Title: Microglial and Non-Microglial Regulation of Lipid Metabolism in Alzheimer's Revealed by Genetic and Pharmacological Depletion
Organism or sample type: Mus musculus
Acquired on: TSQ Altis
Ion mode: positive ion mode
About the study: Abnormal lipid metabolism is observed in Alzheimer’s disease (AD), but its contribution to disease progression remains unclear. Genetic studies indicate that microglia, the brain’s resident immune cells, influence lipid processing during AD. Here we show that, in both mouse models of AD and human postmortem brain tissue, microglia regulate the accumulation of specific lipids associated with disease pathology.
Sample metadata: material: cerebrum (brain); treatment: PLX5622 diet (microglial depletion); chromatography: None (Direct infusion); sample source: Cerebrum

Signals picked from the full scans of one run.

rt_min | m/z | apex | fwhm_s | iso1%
0.03 | 539.3 | 9.5e4 | 4 | -
0.05 | 574.9 | 7.8e4 | 5 | -
0.08 | 520.4 | 9.3e4 | 3 | -
0.09 | 391.2 | 2.1e5 | 4 | -
0.09 | 567.4 | 1.1e5 | 3 | -
0.11 | 327.2 | 1.1e6 | 3 | 19
0.11 | 317.1 | 3.8e5 | 3 | -
0.11 | 381.2 | 3.6e5 | 3 | -
0.11 | 390.2 | 1.6e5 | 3 | -
0.11 | 326.2 | 1.1e5 | 3 | -
0.11 | 384.2 | 8.8e4 | 3 | -
0.12 | 329.2 | 7.4e5 | 3 | 13
0.12 | 332.2 | 1.7e5 | 4 | -
0.12 | 470.5 | 2.3e4 | 8 | -
0.13 | 302.1 | 4.8e5 | 10 | -
0.13 | 453.3 | 1.1e5 | 10 | -
0.13 | 513.3 | 9.4e4 | 9 | -
0.13 | 574.0 | 3.5e4 | 3 | -
0.15 | 214.2 | 1.0e6 | 5 | -
0.15 | 212.1 | 1.6e5 | 5 | -
0.15 | 578.4 | 7.6e4 | 5 | -
0.15 | 598.1 | 3.0e4 | 5 | -
0.16 | 262.1 | 5.4e5 | 5 | -
0.16 | 269.1 | 3.8e5 | 4 | -
0.16 | 377.3 | 3.5e5 | 6 | -
0.16 | 364.2 | 2.5e5 | 3 | -
0.16 | 361.2 | 2.5e5 | 4 | -
0.16 | 371.2 | 2.4e5 | 6 | -
0.16 | 447.3 | 2.4e5 | 3 | -
0.16 | 270.2 | 1.6e5 | 4 | -
0.16 | 362.2 | 1.5e5 | 4 | -
0.16 | 372.3 | 1.5e5 | 3 | -
0.16 | 445.4 | 1.5e5 | 4 | -
0.16 | 462.3 | 1.1e5 | 3 | -
0.16 | 571.8 | 5.0e4 | 10 | -
0.17 | 509.4 | 1.9e5 | 5 | -
0.20 | 510.4 | 1.2e5 | 6 | -
0.20 | 554.6 | 4.5e4 | 5 | -
0.20 | 260.1 | 3.0e4 | 8 | -
0.21 | 570.3 | 5.2e4 | 9 | -
0.21 | 539.6 | 4.6e4 | 4 | -
0.23 | 562.0 | 5.0e4 | 5 | -
0.24 | 478.3 | 2.3e5 | 3 | -
0.24 | 480.4 | 1.2e5 | 3 | -
0.24 | 499.9 | 2.5e4 | 5 | -
0.25 | 309.2 | 7.3e5 | 8 | -
0.25 | 308.2 | 1.1e5 | 3 | -
0.25 | 455.9 | 2.9e4 | 7 | -
0.28 | 550.2 | 6.5e4 | 6 | -
0.29 | 574.6 | 6.9e4 | 4 | -
0.29 | 563.6 | 3.7e4 | 4 | -
0.31 | 550.4 | 4.2e4 | 16 | -
0.31 | 514.9 | 3.2e4 | 10 | -
0.33 | 523.3 | 8.4e4 | 6 | -
0.33 | 522.1 | 5.7e4 | 7 | -
0.35 | 559.3 | 1.9e5 | 4 | -
0.35 | 382.2 | 1.6e5 | 3 | -
0.35 | 314.1 | 1.6e5 | 4 | -
0.35 | 560.3 | 1.5e5 | 3 | -
0.35 | 252.2 | 1.1e5 | 6 | -
0.35 | 260.0 | 5.3e4 | 4 | -
0.36 | 527.8 | 3.3e4 | 15 | -
0.37 | 278.2 | 1.3e5 | 3 | -
0.37 | 434.3 | 9.9e4 | 11 | -
0.37 | 558.1 | 3.8e4 | 5 | -
0.40 | 340.0 | 5.5e4 | 5 | -
0.41 | 494.3 | 6.1e4 | 12 | -
0.43 | 496.2 | 1.4e5 | 3 | -
0.43 | 504.3 | 9.9e4 | 4 | -
0.45 | 594.4 | 4.0e4 | 6 | -
0.45 | 416.9 | 3.6e4 | 7 | -
